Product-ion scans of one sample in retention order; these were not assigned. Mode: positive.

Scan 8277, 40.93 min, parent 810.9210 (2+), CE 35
736.4016 999
737.0190 776
679.8728 579
680.5060 343
1164.5125 287
722.6278 280
666.0289 209
788.4310 173
787.8162 156
1165.5398 155
793.3615 147
1065.4247 133
1221.5507 120
994.4608 80
801.6720 78
1222.5702 68
727.5682 64
1066.4705 39
723.4658 32
456.1171 31
995.4776 31
308.1371 30
671.1934 29
1358.6143 29
780.2466 28
439.2167 27
666.9933 26
538.4552 25
1166.6445 24
1223.6582 21
421.2687 21
657.4203 20
728.2829 20

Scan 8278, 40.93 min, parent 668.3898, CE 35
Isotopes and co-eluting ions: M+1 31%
470.9154 999
299.2005 302
488.8661 119
488.0879 86
505.9954 58
469.8978 38
383.3435 26
650.3174 24
475.2383 21
369.1869 21

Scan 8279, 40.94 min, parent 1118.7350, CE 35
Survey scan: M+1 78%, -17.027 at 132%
609.9885 999
1060.6458 962
956.6643 662
430.5173 602
429.3026 588
666.1871 588
697.2302 540
1058.4127 452
723.3427 299
629.7167 286
1100.5149 183
347.2536 118

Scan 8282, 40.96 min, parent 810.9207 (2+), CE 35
736.5180 999
679.8226 307
680.4654 228
1164.5563 143
722.6541 140
737.5230 102
787.8198 89
1221.4340 78
665.8128 74
1165.5068 73
666.4828 69
1065.4249 64
788.5136 47
793.3281 41
801.7355 40
1222.5083 32
456.3004 32
727.5853 31
789.1633 29
1066.4669 28
994.4260 26
1166.5138 26
794.0207 23
728.4055 22
671.3050 21

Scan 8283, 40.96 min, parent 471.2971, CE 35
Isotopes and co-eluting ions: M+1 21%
369.2145 999
196.9845 976
299.1993 819
383.2174 514
350.9217 147
281.0815 132
215.0606 106
211.0437 93
285.0562 46
330.9156 43
453.2179 39
389.9757 38
305.0890 24

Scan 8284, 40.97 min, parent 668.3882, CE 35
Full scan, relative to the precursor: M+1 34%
470.9766 999
299.1541 680
470.3659 237
488.7017 160
506.0354 69
487.9769 36
369.0007 35
475.2559 31
650.4805 28
632.8848 26
383.1149 23

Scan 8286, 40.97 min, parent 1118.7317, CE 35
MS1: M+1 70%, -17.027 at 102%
610.3689 999
982.3536 668
430.7575 313
653.2404 268
629.3413 253
429.3211 241
988.0924 197
1100.0624 183
609.1929 165
1058.3296 109
438.1881 94
448.0720 75
926.1464 72
558.5773 52

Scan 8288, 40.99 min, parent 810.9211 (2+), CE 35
736.5351 999
679.8361 293
680.4639 293
788.1095 218
1164.5094 173
722.5457 155
666.0211 144
1165.4520 117
793.1937 103
737.4769 98
1221.5291 90
1065.3884 73
727.7908 61
1222.5685 47
994.4713 44
1066.3806 35
794.0266 33
788.9891 31
801.5038 27
308.2805 26
1166.4865 26
995.5544 24
538.3379 22
626.3487 21
723.5015 20

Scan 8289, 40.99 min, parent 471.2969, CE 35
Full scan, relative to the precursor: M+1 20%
369.1589 999
299.1034 947
196.9121 915
383.1599 550
350.9094 171
215.0221 102
281.0266 99
462.1677 92
211.1059 74
155.2028 61
285.2151 54
453.2838 47
389.6766 31
351.9576 28
263.2343 26
342.0851 24
362.2321 23
334.3717 22
342.7686 22
305.0994 21

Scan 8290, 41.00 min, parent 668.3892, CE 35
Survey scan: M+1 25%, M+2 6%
471.0438 999
299.1341 987
470.3117 368
506.0187 121
488.6976 68
369.0690 50
475.3344 43
383.3081 25

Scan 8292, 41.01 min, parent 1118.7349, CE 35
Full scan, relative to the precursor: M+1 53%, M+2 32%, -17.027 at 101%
739.1785 999
609.1732 939
610.1941 912
429.2166 438
843.4773 340
680.6396 292
840.5984 135
398.4849 124
1100.8469 123

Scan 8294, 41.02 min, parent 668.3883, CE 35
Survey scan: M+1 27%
299.1031 999
470.9630 944
470.3276 319
506.0846 72
383.2266 28
488.4977 21

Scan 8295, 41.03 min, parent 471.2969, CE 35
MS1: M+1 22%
299.1179 999
197.0500 716
369.2817 695
383.2401 666
281.0655 158
350.8525 145
368.6657 114
453.1451 114
210.9283 111
462.1206 101
155.1996 73
215.2316 66
330.7231 55
389.9079 54
343.6700 49
304.9172 43
285.2223 37
323.3466 29
171.1711 27
245.1234 25
454.2417 24
411.3925 24
137.1815 22
314.0543 22
442.2304 21

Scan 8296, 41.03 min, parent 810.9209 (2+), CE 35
737.0476 999
736.2943 955
679.7847 639
680.5717 507
1164.5305 333
787.9053 214
1165.5699 196
665.8472 158
788.6319 150
722.3011 141
1221.4667 138
1065.4926 115
793.7286 99
666.4678 92
723.0862 87
727.6734 87
1222.6157 82
801.7108 65
1066.5990 63
308.1606 54
994.2751 51
792.7778 40
421.3142 32
1166.4354 32
555.3933 29
456.3332 27
657.6125 26
1359.5541 24
682.2134 24
728.4106 24
995.4744 23
1358.5287 21

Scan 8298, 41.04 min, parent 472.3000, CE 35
370.2150 999
384.2191 658
298.8721 609
300.1447 529
196.9663 359
198.0723 268
391.2586 227
462.6913 222
369.1976 216
211.1424 192
412.3117 188
282.2130 164
352.0588 156
215.1883 151
285.1960 139
251.2387 119
436.2761 108
336.3051 107
305.1733 101
229.0893 98
181.1931 89
427.1875 82
454.3035 82
311.1729 78
343.3130 71
322.8724 68
307.0037 62
327.2185 58
236.8682 56
286.2111 56
155.0345 55
448.0271 54
253.7971 51
446.3982 51
335.3155 51
342.1577 50

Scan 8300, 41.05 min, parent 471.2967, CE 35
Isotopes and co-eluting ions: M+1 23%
299.1233 999
369.1313 972
197.0855 540
383.2122 374
211.0085 167
281.1258 144
453.1822 125
351.0654 65
342.9539 63
462.3138 62
215.0133 62
323.1518 53
285.1646 48
155.1932 38
339.4039 35
370.2598 34
392.8867 32
327.2301 29
294.8821 29
439.2464 26
321.8949 25
342.2100 25
266.3279 25
351.8543 24
171.1623 22
331.2488 21
427.4279 21
389.9784 21

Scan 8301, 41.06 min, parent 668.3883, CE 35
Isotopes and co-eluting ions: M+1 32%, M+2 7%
470.8435 999
299.0825 699
470.0381 86
506.0048 76
369.2323 40

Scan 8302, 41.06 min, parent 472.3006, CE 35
370.1341 999
384.1231 747
299.1556 644
300.2686 462
196.9543 265
369.1643 225
212.0938 104
454.8471 103
463.0696 102
198.0246 92
246.2237 80
210.8682 80
448.9541 73
437.3962 72
278.1955 71
328.2672 66
425.1817 62
352.0323 62
440.1292 62
351.2315 61
412.3921 61
157.0744 51
230.1268 47
276.0691 46
378.2213 45
206.2508 44
443.4725 41
332.8088 40
156.1630 40
305.3524 36
336.2691 36
331.6638 34
155.0398 33
376.2740 32
337.3426 32
444.2548 32

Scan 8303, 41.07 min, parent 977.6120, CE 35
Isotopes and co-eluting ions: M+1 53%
710.7563 999
829.7372 801
959.3298 654
326.8242 448
814.2967 414
702.1866 381
513.1622 377
831.2632 361
572.2437 292
895.8410 284
651.2890 265
823.5616 239
429.3784 167
907.5641 119
662.7399 115
812.2004 68

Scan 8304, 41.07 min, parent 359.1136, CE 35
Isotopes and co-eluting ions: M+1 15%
344.0761 999
345.1477 78

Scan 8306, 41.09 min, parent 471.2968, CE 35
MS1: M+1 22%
299.1566 999
369.2511 777
383.2397 533
196.9563 270
211.0262 136
280.9428 133
370.3065 109
389.9218 77
330.3015 60
327.0742 54
350.9565 51
462.3605 48
312.6914 48
155.1946 47
453.3738 40
331.2545 36
253.1010 34
461.6682 28
305.2714 28
301.8467 27
215.2357 25
427.3066 24
285.0434 21

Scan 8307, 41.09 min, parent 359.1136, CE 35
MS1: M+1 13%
344.1347 999
345.1041 80

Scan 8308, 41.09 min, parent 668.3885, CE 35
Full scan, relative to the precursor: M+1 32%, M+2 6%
470.9275 999
299.0961 920
470.2234 230
506.0046 71
369.2206 46

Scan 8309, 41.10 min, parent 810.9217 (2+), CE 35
736.9431 999
736.2994 943
679.8005 576
680.4534 379
1164.4949 330
722.6423 300
666.0305 266
788.5579 235
1165.5015 198
1065.4741 165
787.7680 162
793.3082 160
1221.5366 107
1222.4639 105
727.6384 79
1066.6003 70
994.3784 60
308.2048 53
995.4180 53
438.8849 50
456.2737 50
794.1277 48
1166.6238 44
671.1601 39
666.9827 37
421.2485 31
728.5749 31
555.2496 30
801.7006 27
657.4751 26
1358.6472 25
538.3466 22
407.2639 21

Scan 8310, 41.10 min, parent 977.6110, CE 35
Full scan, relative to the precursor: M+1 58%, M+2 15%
636.4738 999
830.3079 920
695.6605 506
959.1175 457
941.3452 313
860.4858 298
903.5904 237
624.1910 220
710.7039 169
584.2034 155

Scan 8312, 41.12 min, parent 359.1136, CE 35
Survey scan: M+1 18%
344.1505 999
345.1132 94

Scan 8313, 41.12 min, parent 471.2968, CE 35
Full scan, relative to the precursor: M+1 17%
299.2255 999
369.1819 667
383.2160 476
197.0768 337
281.1193 142
211.0463 110
453.1658 82
330.3661 77
270.2176 60
350.9939 52
351.9659 49
390.2193 47
427.2183 42
452.2959 40
214.9692 39
228.9604 38
462.4823 38
304.9691 37
331.2610 36
342.0035 32
327.1369 32
326.2380 32
334.0873 28
389.3578 24
314.2431 20

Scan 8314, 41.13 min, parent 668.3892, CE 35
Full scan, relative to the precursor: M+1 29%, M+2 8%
470.9220 999
299.1520 877
470.2322 259
506.0724 59
475.2120 21
369.2530 21

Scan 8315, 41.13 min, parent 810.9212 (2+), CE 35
736.5627 999
680.0589 523
1164.5031 204
666.0547 150
722.5903 127
737.4191 127
788.5740 109
1165.4816 103
1065.3438 89
793.2192 83
1221.5026 82
787.8032 76
680.8950 74
727.7643 46
1222.5768 44
994.3809 38
1066.4849 35
308.2490 30
723.4478 27
801.8016 25
793.9319 24
1166.4844 24

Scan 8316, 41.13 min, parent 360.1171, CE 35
345.1716 999
344.2823 108
346.2535 60

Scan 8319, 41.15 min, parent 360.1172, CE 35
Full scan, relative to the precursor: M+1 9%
345.1519 999
344.2583 108
346.1533 66

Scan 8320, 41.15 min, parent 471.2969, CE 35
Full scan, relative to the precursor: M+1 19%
299.0969 999
369.1726 873
383.2610 545
370.3243 369
197.0787 347
211.1542 149
281.0201 116
461.8350 113
330.9993 100
453.0261 99
312.3087 79
313.3264 73
343.1172 72
323.2189 70
327.4051 65
453.6568 56
330.1580 54
429.8474 52
334.2077 50
350.9066 46
155.1481 45
333.0334 41
353.8641 39
285.0234 39
326.3052 37
308.9460 37
303.1095 34
305.1229 33
245.1170 32
324.1813 29
307.0616 28
422.3651 25
436.2564 24
335.0960 24
275.2368 24
359.3728 22

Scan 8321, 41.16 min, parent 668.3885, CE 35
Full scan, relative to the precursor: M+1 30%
470.9896 999
299.1514 915
470.2712 262
506.0597 92
369.1597 35
475.2476 23

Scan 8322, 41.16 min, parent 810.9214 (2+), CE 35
736.2885 999
736.9712 801
680.0289 780
788.0871 341
1164.5215 243
665.9866 205
722.5735 168
1165.5222 157
1065.4634 104
1221.5056 103
680.9041 84
793.0421 74
1222.4961 71
994.3619 57
727.5914 54
793.8925 53
1066.5874 49
308.2070 47
801.3296 44
728.4676 43
439.2513 39
1166.4937 37
671.1163 34
789.0093 31
456.2580 26
1223.5332 25
780.5067 24
723.5364 23
667.0839 23
555.1745 22
626.3634 21
995.4543 21
538.3267 20

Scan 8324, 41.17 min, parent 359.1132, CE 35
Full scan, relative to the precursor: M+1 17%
344.0817 999
345.1337 88

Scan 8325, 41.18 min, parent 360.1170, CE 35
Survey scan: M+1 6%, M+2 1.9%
345.1762 999
344.3354 105
346.2407 61

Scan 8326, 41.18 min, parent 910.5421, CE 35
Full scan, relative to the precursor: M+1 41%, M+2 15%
631.3439 999
865.3428 425
632.5342 344
684.4340 295
748.7382 207
559.7010 182
721.6681 171
683.3073 155
689.9774 153
509.5907 146
852.7380 119
840.1907 112
892.4498 106
490.3954 98
560.6021 81
593.3257 76
536.5688 67
768.7400 44
619.8236 41
638.3187 38
891.0639 27

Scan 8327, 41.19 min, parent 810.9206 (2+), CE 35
736.5402 999
679.8220 319
680.4570 237
1164.5305 192
788.0457 178
722.5130 109
793.4969 107
1165.5265 101
665.8218 90
737.3947 89
1221.4880 72
727.7606 61
1065.4589 59
1222.4883 52
666.5869 49
994.4445 46
1066.5212 34
788.9239 33
308.1889 32
728.4495 31
801.6451 26
995.3713 26
1166.5496 25
792.7380 22

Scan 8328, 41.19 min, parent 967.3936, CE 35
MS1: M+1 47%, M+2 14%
592.7583 999
852.6126 868
853.2152 749
863.3550 649
862.4897 603
682.4890 553
881.8687 497
874.1689 493
750.6688 342
880.5633 327
950.0125 275
740.3632 269
768.7707 238
668.8762 220
836.3709 213
356.3619 194
948.8640 187
866.4167 163
309.0714 159
516.2019 158
593.6069 128
870.6099 118
647.1155 118
864.8110 114
561.3692 101

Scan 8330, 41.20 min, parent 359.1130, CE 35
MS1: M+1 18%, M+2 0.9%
344.1220 999
345.1378 88

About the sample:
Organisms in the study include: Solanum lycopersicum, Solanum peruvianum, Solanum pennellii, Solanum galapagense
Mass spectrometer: LTQ-FT (Thermo Fisher Scientific)
Sample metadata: cultivar: LA0716; organism: Solanum pennellii; tissue: fruit
Dataset: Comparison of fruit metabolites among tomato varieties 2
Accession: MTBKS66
